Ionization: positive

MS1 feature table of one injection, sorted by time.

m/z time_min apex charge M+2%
105.036 4.40 2.2e1 - -
773.158 4.40 1.6e1 - -
724.032 4.41 5.8e0 - -
1304.155 4.41 2.6e1 - -
842.047 4.41 1.5e1 - -
560.005 4.41 9.1e0 - -
629.126 4.42 5.2e1 - -
819.138 4.42 4.3e1 - -
577.108 4.42 1.4e1 - -
464.106 4.43 3.2e1 - -
219.097 4.43 2.4e1 - -
579.141 4.44 3.0e1 - -
117.946 4.45 7.3e0 - -
130.970 4.47 5.7e1 - -
737.022 4.49 2.6e1 - -
113.968 4.50 5.8e1 - -
100.510 4.50 9.1e0 - -
143.965 4.50 8.1e0 - -
483.207 4.51 4.3e1 - -
801.158 4.51 3.5e1 - -
611.112 4.51 1.4e1 - -
653.084 4.52 3.6e1 - -
184.977 4.52 6.1e0 - -
112.020 4.52 1.5e1 - -
110.022 4.53 1.5e1 - -
182.970 4.53 1.1e1 - -
279.161 4.54 3.6e1 - -
596.125 4.55 3.7e1 - -
102.021 4.56 1.9e1 - -
235.184 4.56 1.0e1 - -
111.024 4.57 3.7e1 - -
186.954 4.57 3.5e1 - -
145.930 4.57 2.0e1 - -
130.011 4.57 1.8e1 - -
480.200 4.57 1.2e1 - -
143.046 4.57 9.1e0 - -
757.145 4.58 4.9e1 - -
609.133 4.58 1.7e1 - -
111.985 4.59 1.6e1 - -
112.017 4.60 1.9e1 - -
302.196 4.60 1.6e1 - -
131.968 4.61 6.9e0 - -
186.953 4.62 3.1e1 - -
347.150 4.63 3.9e1 - -
669.115 4.65 4.7e1 - -
102.020 4.65 1.5e1 - -
137.064 4.66 1.8e1 - -
111.524 4.66 7.1e0 - -
758.137 4.67 5.0e1 - -
596.121 4.67 1.2e1 - -
235.164 4.67 7.1e0 - -
787.149 4.68 4.9e1 - -
374.993 4.68 1.9e1 - -
229.968 4.68 1.6e1 - -
165.054 4.68 4.1e1 - -
102.016 4.69 1.4e1 - -
112.020 4.70 1.8e1 - -
577.103 4.71 2.7e1 - -
169.980 4.71 1.3e1 - -
143.052 4.72 8.1e0 - -
130.013 4.74 2.0e1 - -
145.926 4.74 1.2e1 - -
117.942 4.74 1.1e1 - -
141.961 4.74 4.2e1 - -
339.060 4.74 3.8e1 - -
110.025 4.74 1.5e1 - -
116.971 4.74 6.1e0 - -
149.960 4.74 6.1e0 - -
128.954 4.75 4.3e1 - -
111.022 4.75 4.0e1 - -
577.119 4.75 2.5e1 - -
143.964 4.75 9.1e0 - -
321.047 4.77 5.5e1 - -
171.988 4.77 8.1e0 - -
141.963 4.81 4.2e1 - -
102.015 4.81 1.8e1 - -
154.985 4.81 1.3e1 - -
112.964 4.82 1.1e1 - -
114.969 4.83 5.6e0 - -
428.052 4.85 2.2e1 - -
855.069 4.85 5.4e1 - -
795.054 4.86 3.8e1 - -
678.044 4.86 3.2e1 - -
763.129 4.86 3.2e1 - -
833.144 4.86 2.5e1 - -
177.053 4.87 5.7e1 - -
1595.200 4.87 3.6e1 - -
648.035 4.87 2.8e1 - -
824.556 4.87 1.6e1 - -
764.146 4.87 1.4e1 - -
154.996 4.87 8.1e0 - -
773.693 4.88 5.9e1 - -
775.177 4.88 4.5e1 - -
413.043 4.88 2.8e1 - -
827.077 4.88 2.3e1 - -
770.148 4.89 2.8e1 - -
130.012 4.89 1.7e1 - -
159.961 4.89 1.1e1 - -
578.114 4.90 1.2e1 - -
946.207 4.91 6.4e0 - -
112.018 4.93 1.9e1 - -
463.083 4.93 1.0e1 - -
241.869 4.93 6.1e0 - -
102.019 4.94 1.5e1 - -
139.029 4.94 6.4e0 - -
111.524 4.94 6.1e0 - -
207.066 4.95 1.9e1 - -
171.997 4.95 1.0e1 - -
595.112 4.96 3.5e1 - -
158.006 4.96 3.3e1 - -
579.126 4.96 2.2e1 - -
143.045 4.96 9.9e0 - -
141.958 4.97 3.7e1 - -
347.064 4.98 4.6e1 - -
671.134 4.99 5.3e1 - -
117.938 4.99 9.1e0 - -
102.015 5.01 2.0e1 - -
110.020 5.01 1.1e1 - -
186.955 5.04 3.8e1 - -
595.129 5.04 3.7e1 - -
159.969 5.04 1.2e1 - -
510.191 5.04 7.1e0 - -
102.020 5.06 2.0e1 - -
139.987 5.06 9.1e0 - -
589.117 5.06 8.3e0 - -
145.932 5.07 1.6e1 - -
579.098 5.07 1.4e1 - -
114.971 5.07 1.1e1 - -
347.055 5.09 3.4e1 - -
509.091 5.09 2.3e1 - -
130.012 5.09 2.3e1 - -
116.985 5.09 7.1e0 - -
112.022 5.11 1.7e1 - -
626.134 5.12 5.2e1 - -
143.040 5.12 1.6e1 - -
596.105 5.12 7.1e0 - -
569.147 5.13 4.2e1 1 -
141.962 5.13 3.9e1 - -
393.187 5.13 1.2e1 - -
169.981 5.13 1.0e1 - -
128.955 5.15 5.3e1 - -
154.992 5.15 1.9e1 - -
115.971 5.15 1.7e1 - -
111.990 5.16 1.9e1 - -
110.018 5.18 1.6e1 - -
639.155 5.19 2.3e1 - -
145.932 5.20 1.7e1 - -
156.965 5.20 8.1e0 - -
143.037 5.21 1.2e1 - -
145.935 5.22 1.5e1 - -
149.961 5.22 6.1e0 - -
139.027 5.22 5.3e0 - -
102.019 5.23 1.4e1 - -
191.139 5.23 1.6e1 - -
105.038 5.24 1.8e1 - -
401.140 5.24 1.7e1 - -
112.960 5.24 9.5e0 - -
186.954 5.25 3.6e1 - -
149.024 5.26 1.9e1 - -
111.986 5.27 2.1e1 - -
169.976 5.28 1.5e1 - -
576.070 5.28 8.2e0 - -
592.018 5.29 5.0e1 - -
1041.085 5.29 2.7e1 - -
989.191 5.29 1.0e1 - -
525.088 5.30 3.7e1 - -
1009.113 5.30 3.6e1 - -
771.167 5.30 2.0e1 - -
117.942 5.30 8.1e0 - -
830.109 5.31 3.8e1 - -
522.207 5.31 1.6e1 - -
130.968 5.32 5.6e1 - -
159.965 5.32 1.1e1 - -
156.966 5.33 1.3e1 - -
465.108 5.33 1.2e1 - -
236.155 5.33 6.1e0 - -
214.180 5.34 3.6e1 - -
128.954 5.34 4.4e1 - -
845.134 5.34 3.3e1 - -
133.102 5.35 2.3e1 - -
424.096 5.35 1.1e1 - -
141.959 5.36 3.1e1 - -
102.018 5.36 2.0e1 - -
111.988 5.37 2.1e1 - -
117.936 5.37 1.1e1 - -
154.994 5.38 1.6e1 - -
130.013 5.39 1.8e1 - -
112.018 5.40 1.9e1 - -
110.023 5.40 1.6e1 - -
520.205 5.41 9.1e0 - -
130.007 5.42 1.6e1 - -
236.934 5.43 1.1e1 - -
143.959 5.43 8.1e0 - -
111.521 5.43 7.1e0 - -
100.515 5.44 1.1e1 - -
130.011 5.45 1.9e1 - -
171.994 5.45 1.6e1 - -
128.957 5.46 5.1e1 - -
492.093 5.46 7.3e0 - -
719.164 5.47 2.6e1 - -
